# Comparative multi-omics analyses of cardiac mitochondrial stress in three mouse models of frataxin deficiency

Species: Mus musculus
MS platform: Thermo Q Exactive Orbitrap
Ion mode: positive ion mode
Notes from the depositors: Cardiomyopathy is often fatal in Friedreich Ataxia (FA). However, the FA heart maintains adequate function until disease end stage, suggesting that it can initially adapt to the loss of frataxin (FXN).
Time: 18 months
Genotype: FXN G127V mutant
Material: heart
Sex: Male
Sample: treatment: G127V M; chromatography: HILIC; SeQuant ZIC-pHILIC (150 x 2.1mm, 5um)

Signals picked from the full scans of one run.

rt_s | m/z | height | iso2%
180 | 248.164 | 6.9e4 | -
180 | 168.113 | 6.6e4 | -
180 | 265.139 | 6.1e4 | -
180 | 267.127 | 5.3e4 | -
180 | 206.140 | 4.2e4 | -
180 | 490.286 | 4.2e4 | -
180 | 270.191 | 3.5e4 | -
180 | 353.232 | 3.0e4 | -
180 | 328.212 | 2.8e4 | -
180 | 108.081 | 2.6e4 | -
181 | 155.118 | 9.6e4 | -
181 | 230.175 | 8.4e4 | -
181 | 212.165 | 4.5e4 | -
181 | 225.133 | 2.6e4 | -
184 | 234.149 | 2.7e4 | -
184 | 272.186 | 2.6e4 | -
185 | 310.222 | 4.9e4 | -
185 | 287.147 | 4.4e4 | -
185 | 182.190 | 3.4e4 | -
185 | 127.123 | 2.7e4 | -
186 | 162.113 | 1.8e5 | -
186 | 265.165 | 3.9e4 | -
189 | 446.260 | 2.5e4 | -
190 | 164.107 | 3.0e4 | -
193 | 114.062 | 4.4e4 | -
193 | 123.050 | 4.1e4 | -
193 | 261.105 | 2.8e4 | -
194 | 218.970 | 6.2e4 | -
194 | 259.996 | 4.4e4 | -
194 | 303.947 | 2.5e4 | -
196 | 123.050 | 6.0e4 | -
196 | 140.143 | 2.7e4 | -
197 | 145.097 | 3.7e4 | -
197 | 211.119 | 3.4e4 | -
198 | 256.175 | 2.5e4 | -
200 | 338.051 | 2.5e5 | -
202 | 123.051 | 2.1e5 | -
202 | 123.063 | 4.2e4 | -
202 | 382.015 | 3.0e4 | -
203 | 202.969 | 3.5e4 | -
203 | 208.154 | 2.9e4 | -
203 | 120.081 | 2.4e4 | -
205 | 124.052 | 1.9e5 | -
205 | 360.033 | 4.1e4 | -
205 | 150.066 | 3.6e4 | -
206 | 140.070 | 3.0e4 | -
206 | 206.190 | 2.9e4 | -
206 | 102.034 | 2.9e4 | -
206 | 190.020 | 2.6e4 | -
207 | 119.060 | 9.4e4 | -
207 | 340.047 | 2.7e4 | -
209 | 164.082 | 1.5e5 | -
209 | 79.041 | 3.3e4 | -
209 | 130.061 | 2.4e4 | -
211 | 239.149 | 2.8e4 | -
211 | 328.223 | 2.8e4 | -
211 | 686.202 | 2.4e4 | -
213 | 268.998 | 2.3e5 | -
213 | 186.995 | 1.9e5 | -
213 | 393.298 | 6.5e4 | -
213 | 74.071 | 5.4e4 | -
213 | 351.002 | 5.2e4 | -
213 | 284.972 | 4.4e4 | -
213 | 433.005 | 4.4e4 | -
213 | 215.125 | 3.1e4 | -
213 | 220.170 | 2.7e4 | -
213 | 316.212 | 2.4e4 | -
214 | 104.992 | 3.0e5 | -
214 | 315.178 | 3.3e4 | -
214 | 94.065 | 2.7e4 | -
215 | 220.064 | 4.4e4 | -
217 | 202.180 | 1.2e5 | -
217 | 177.066 | 1.1e5 | -
217 | 198.011 | 6.0e4 | -
217 | 196.993 | 5.1e4 | -
217 | 146.076 | 3.9e4 | -
217 | 136.039 | 3.7e4 | -
217 | 204.087 | 2.6e4 | -
217 | 144.175 | 2.4e4 | -
218 | 154.050 | 1.3e5 | -
218 | 142.061 | 2.6e4 | -
219 | 123.061 | 1.1e5 | -
219 | 172.040 | 1.0e5 | -
219 | 146.077 | 5.1e4 | -
219 | 114.063 | 5.0e4 | -
222 | 136.048 | 1.2e5 | -
222 | 192.175 | 5.5e4 | -
222 | 124.053 | 5.0e4 | -
222 | 154.086 | 4.5e4 | -
222 | 120.966 | 3.2e4 | -
222 | 168.102 | 2.8e4 | -
223 | 150.058 | 2.1e5 | -
223 | 175.048 | 8.0e4 | -
223 | 222.097 | 4.0e4 | -
223 | 195.117 | 3.6e4 | -
223 | 223.129 | 3.1e4 | -
223 | 133.076 | 2.9e4 | -
225 | 96.044 | 2.4e5 | -
227 | 114.062 | 4.5e4 | -
227 | 208.118 | 4.1e4 | -
227 | 158.093 | 2.6e4 | -
230 | 167.093 | 8.4e4 | -
230 | 126.128 | 7.0e4 | -
231 | 148.097 | 9.9e4 | -
234 | 150.091 | 1.4e5 | -
234 | 154.098 | 1.3e5 | -
234 | 402.233 | 3.8e4 | -
235 | 231.095 | 3.8e4 | -
235 | 96.056 | 2.8e4 | -
237 | 220.133 | 6.6e4 | -
237 | 250.903 | 2.6e4 | -
238 | 222.116 | 4.8e4 | -
239 | 114.070 | 3.6e4 | -
241 | 193.109 | 4.7e4 | -
242 | 178.159 | 5.1e4 | -
246 | 164.092 | 1.6e5 | -
246 | 165.926 | 4.8e4 | -
246 | 251.097 | 4.0e4 | -
246 | 192.138 | 2.5e4 | -
246 | 307.150 | 2.4e4 | -
247 | 304.212 | 1.7e5 | -
247 | 323.145 | 2.8e4 | -
247 | 259.129 | 2.7e4 | -
250 | 122.547 | 6.6e4 | -
250 | 114.062 | 3.7e4 | -
251 | 222.185 | 9.8e4 | -
251 | 140.082 | 7.0e4 | -
253 | 86.024 | 2.6e4 | -
255 | 266.211 | 3.5e4 | -
258 | 146.118 | 1.9e5 | -
258 | 188.092 | 6.2e4 | -
258 | 188.143 | 3.4e4 | -
258 | 120.966 | 2.4e4 | -
259 | 202.969 | 2.8e4 | -
259 | 271.166 | 2.5e4 | -
261 | 258.170 | 8.9e4 | -
261 | 305.215 | 2.9e4 | -
266 | 174.149 | 6.7e4 | -
266 | 158.190 | 2.5e4 | -
267 | 208.170 | 5.6e4 | -
269 | 302.196 | 1.0e5 | -
269 | 358.207 | 6.6e4 | -
270 | 164.144 | 1.5e5 | -
270 | 254.118 | 5.6e4 | -
270 | 114.062 | 3.8e4 | -
270 | 219.145 | 3.4e4 | -
270 | 102.034 | 2.8e4 | -
271 | 161.092 | 7.5e4 | -
271 | 208.118 | 6.7e4 | -
271 | 146.980 | 5.9e4 | -
271 | 230.154 | 2.8e4 | -
271 | 252.196 | 2.6e4 | -
273 | 225.030 | 1.2e5 | -
274 | 252.109 | 1.1e5 | -
275 | 183.074 | 3.4e4 | -
277 | 142.086 | 1.3e5 | -
277 | 152.022 | 4.8e4 | -
279 | 214.943 | 2.5e4 | -
282 | 117.114 | 3.3e4 | -
283 | 212.059 | 6.3e4 | -
283 | 200.140 | 5.2e4 | -
283 | 113.035 | 2.4e4 | -
285 | 328.212 | 3.7e4 | -
286 | 153.090 | 3.9e4 | -
287 | 164.092 | 6.0e4 | -
287 | 162.076 | 3.3e4 | -
289 | 199.080 | 5.5e4 | -
289 | 346.222 | 3.1e4 | -
290 | 206.118 | 7.0e4 | -
290 | 150.078 | 3.1e4 | -
290 | 210.112 | 3.0e4 | -
291 | 238.045 | 2.6e4 | -
293 | 186.128 | 1.0e5 | -
293 | 208.089 | 4.0e4 | -
295 | 293.170 | 4.9e4 | -
297 | 266.139 | 1.5e5 | -
297 | 194.154 | 6.1e4 | -
297 | 155.070 | 4.4e4 | -
297 | 319.136 | 3.6e4 | -
297 | 273.073 | 2.4e4 | -
298 | 173.081 | 2.1e5 | -
298 | 246.056 | 6.1e4 | -
299 | 174.128 | 3.3e5 | -
299 | 238.180 | 1.0e5 | -
299 | 266.153 | 9.4e4 | -
299 | 298.155 | 7.2e4 | -
299 | 174.185 | 6.6e4 | -
299 | 199.144 | 5.2e4 | -
299 | 248.164 | 4.4e4 | -
299 | 337.042 | 3.7e4 | -
299 | 179.994 | 2.4e4 | -
301 | 252.064 | 2.6e5 | -
301 | 225.127 | 2.3e5 | -
301 | 415.193 | 1.3e5 | -
301 | 314.181 | 9.2e4 | -
301 | 293.090 | 8.2e4 | -
301 | 122.547 | 7.1e4 | -
301 | 187.108 | 5.8e4 | -
301 | 245.113 | 5.1e4 | -
301 | 268.038 | 3.8e4 | -
301 | 184.003 | 3.8e4 | -
301 | 364.077 | 3.3e4 | -
301 | 288.041 | 3.0e4 | -
301 | 297.154 | 2.9e4 | -
301 | 262.084 | 2.7e4 | -
301 | 200.997 | 2.6e4 | -
302 | 271.109 | 1.7e5 | -
302 | 150.128 | 1.5e5 | -
302 | 253.158 | 1.2e5 | -
302 | 437.175 | 8.2e4 | -
302 | 209.100 | 6.3e4 | -
302 | 315.060 | 5.9e4 | -
302 | 342.212 | 5.5e4 | -
302 | 331.117 | 2.9e4 | -
302 | 288.180 | 2.8e4 | -
302 | 218.154 | 2.5e4 | -
302 | 459.157 | 2.4e4 | -
303 | 208.092 | 7.1e4 | -
303 | 347.095 | 3.4e4 | -
303 | 328.100 | 3.2e4 | -
304 | 209.052 | 4.6e4 | -
304 | 262.982 | 4.2e4 | -
306 | 247.004 | 5.0e4 | -
306 | 269.080 | 4.6e4 | -
306 | 239.106 | 2.8e4 | -
306 | 133.105 | 2.6e4 | -
307 | 172.094 | 6.8e4 | -
307 | 220.137 | 6.3e4 | -
307 | 178.036 | 2.4e4 | -
307 | 238.987 | 2.4e4 | -
308 | 475.197 | 1.3e5 | -
310 | 140.002 | 1.8e5 | -
310 | 123.092 | 3.5e4 | -
311 | 130.123 | 3.3e4 | -
311 | 85.028 | 3.1e4 | -
312 | 232.139 | 5.6e4 | -
312 | 144.138 | 4.1e4 | -
312 | 294.101 | 3.5e4 | -
312 | 312.111 | 3.3e4 | -
312 | 216.138 | 3.2e4 | -
312 | 300.192 | 3.1e4 | -
312 | 222.149 | 2.5e4 | -
313 | 122.547 | 7.8e4 | -
313 | 208.118 | 5.7e4 | -
315 | 114.070 | 3.7e4 | -
315 | 383.054 | 3.7e4 | -
315 | 140.071 | 3.5e4 | -
315 | 319.055 | 2.8e4 | -
315 | 136.051 | 2.7e4 | -
315 | 433.008 | 2.6e4 | -
316 | 254.136 | 1.3e5 | -
316 | 233.152 | 9.5e4 | -
316 | 85.028 | 5.3e4 | -
316 | 114.062 | 3.5e4 | -
316 | 218.186 | 3.2e4 | -
316 | 309.227 | 3.1e4 | -
316 | 106.086 | 2.9e4 | -
317 | 267.991 | 3.3e4 | -
317 | 833.241 | 2.6e4 | -
318 | 268.080 | 1.8e5 | -
318 | 408.102 | 5.7e4 | -
318 | 170.097 | 4.2e4 | -
318 | 401.983 | 3.7e4 | -
318 | 250.051 | 3.7e4 | -
318 | 330.203 | 2.9e4 | -
318 | 432.055 | 2.8e4 | -
320 | 268.128 | 1.5e5 | -
320 | 617.191 | 7.6e4 | -
320 | 268.140 | 7.2e4 | -
320 | 83.058 | 5.2e4 | -
320 | 330.066 | 4.7e4 | -
320 | 373.078 | 4.3e4 | -
320 | 114.063 | 3.4e4 | -
321 | 479.192 | 1.8e5 | -
321 | 609.125 | 1.6e5 | 34
321 | 410.073 | 1.5e5 | -
321 | 636.143 | 1.1e5 | -
321 | 352.091 | 8.0e4 | -
321 | 136.056 | 7.7e4 | -
321 | 573.148 | 6.7e4 | -
321 | 178.072 | 4.8e4 | -
321 | 394.095 | 4.7e4 | -
321 | 182.093 | 3.1e4 | -
321 | 71.012 | 2.4e4 | -
322 | 177.088 | 2.1e5 | -
322 | 366.072 | 2.0e5 | -
322 | 164.092 | 1.9e5 | -
322 | 160.062 | 1.2e5 | -
322 | 80.948 | 7.8e4 | -
322 | 215.223 | 6.3e4 | -
322 | 172.112 | 5.8e4 | -
322 | 309.131 | 4.8e4 | -
322 | 73.028 | 4.7e4 | -
322 | 399.986 | 4.6e4 | -
322 | 136.054 | 4.2e4 | -
322 | 375.051 | 4.2e4 | -
322 | 140.070 | 3.3e4 | -
322 | 164.107 | 3.3e4 | -
322 | 211.997 | 3.1e4 | -
322 | 261.120 | 3.0e4 | -
322 | 138.069 | 2.4e4 | -
323 | 146.165 | 1.8e5 | -
323 | 633.169 | 1.6e5 | -
323 | 424.031 | 1.1e5 | -
323 | 557.168 | 1.0e5 | -
323 | 451.049 | 5.9e4 | -
323 | 389.058 | 5.3e4 | -
323 | 408.053 | 5.0e4 | -
323 | 224.029 | 4.2e4 | -
323 | 183.049 | 4.1e4 | -
323 | 618.193 | 3.6e4 | -
323 | 275.103 | 2.9e4 | -
323 | 147.113 | 2.9e4 | -
324 | 427.005 | 1.2e5 | -
324 | 279.155 | 1.1e5 | -
324 | 119.035 | 1.1e5 | -
324 | 454.024 | 6.5e4 | -
324 | 348.032 | 4.7e4 | -
324 | 187.077 | 3.4e4 | -
324 | 331.112 | 3.3e4 | -
324 | 374.073 | 3.0e4 | -
324 | 130.061 | 2.8e4 | -
324 | 269.173 | 2.8e4 | -
326 | 372.076 | 2.0e5 | -
326 | 448.075 | 9.1e4 | -
326 | 119.090 | 8.5e4 | -
326 | 158.165 | 8.5e4 | -
326 | 229.155 | 8.3e4 | -
326 | 134.118 | 7.2e4 | -
326 | 353.069 | 5.6e4 | -
326 | 234.134 | 3.6e4 | -
326 | 227.223 | 3.5e4 | -
326 | 112.087 | 3.2e4 | -
326 | 611.184 | 3.0e4 | -
326 | 115.123 | 2.9e4 | -
326 | 158.013 | 2.7e4 | -
326 | 178.086 | 2.7e4 | -
326 | 94.045 | 2.7e4 | -
327 | 246.171 | 9.7e4 | -
327 | 323.121 | 8.7e4 | -
327 | 141.113 | 5.1e4 | -
327 | 209.150 | 4.6e4 | -
327 | 140.143 | 4.3e4 | -
327 | 273.167 | 3.6e4 | -
327 | 180.077 | 3.1e4 | -
327 | 236.072 | 2.8e4 | -
327 | 162.113 | 2.4e4 | -
328 | 407.099 | 3.4e5 | -
328 | 84.064 | 3.1e5 | -
328 | 137.059 | 2.8e5 | -
328 | 413.103 | 6.4e4 | -
328 | 388.054 | 6.1e4 | -
328 | 280.090 | 5.1e4 | -
328 | 429.003 | 3.7e4 | -
328 | 405.036 | 3.6e4 | -
328 | 391.121 | 3.3e4 | -
328 | 81.046 | 3.1e4 | -
328 | 435.072 | 2.7e4 | -
329 | 139.050 | 2.4e5 | -
329 | 188.092 | 4.5e4 | -
329 | 312.111 | 4.3e4 | -
329 | 294.101 | 4.0e4 | -
329 | 178.108 | 3.7e4 | -
329 | 151.050 | 3.5e4 | -
329 | 146.060 | 3.5e4 | -
329 | 429.080 | 3.3e4 | -
329 | 153.090 | 3.0e4 | -
329 | 426.028 | 2.9e4 | -
329 | 192.138 | 2.6e4 | -
329 | 292.036 | 2.5e4 | -
331 | 122.547 | 1.2e5 | -
331 | 102.034 | 4.5e4 | -
332 | 301.139 | 8.3e4 | -
332 | 290.063 | 3.5e4 | -
332 | 157.109 | 3.3e4 | -
332 | 317.131 | 3.2e4 | -
332 | 258.109 | 3.1e4 | -
332 | 114.060 | 3.0e4 | -
332 | 200.143 | 2.9e4 | -
333 | 212.059 | 9.7e4 | -
333 | 136.058 | 6.9e4 | -
333 | 257.113 | 4.3e4 | -
333 | 136.069 | 3.7e4 | -
333 | 214.144 | 3.0e4 | -
333 | 259.190 | 2.7e4 | -
334 | 117.139 | 1.2e5 | -
334 | 136.067 | 9.5e4 | -
334 | 196.097 | 6.6e4 | -
334 | 224.165 | 5.6e4 | -
334 | 290.196 | 4.1e4 | -
334 | 117.114 | 4.0e4 | -
334 | 199.108 | 3.0e4 | -
334 | 165.066 | 2.9e4 | -
336 | 113.071 | 9.1e4 | -
336 | 206.102 | 7.5e4 | -
336 | 220.064 | 3.1e4 | -
336 | 216.087 | 3.0e4 | -
336 | 201.087 | 2.9e4 | -
336 | 158.044 | 2.9e4 | -
336 | 234.097 | 2.8e4 | -
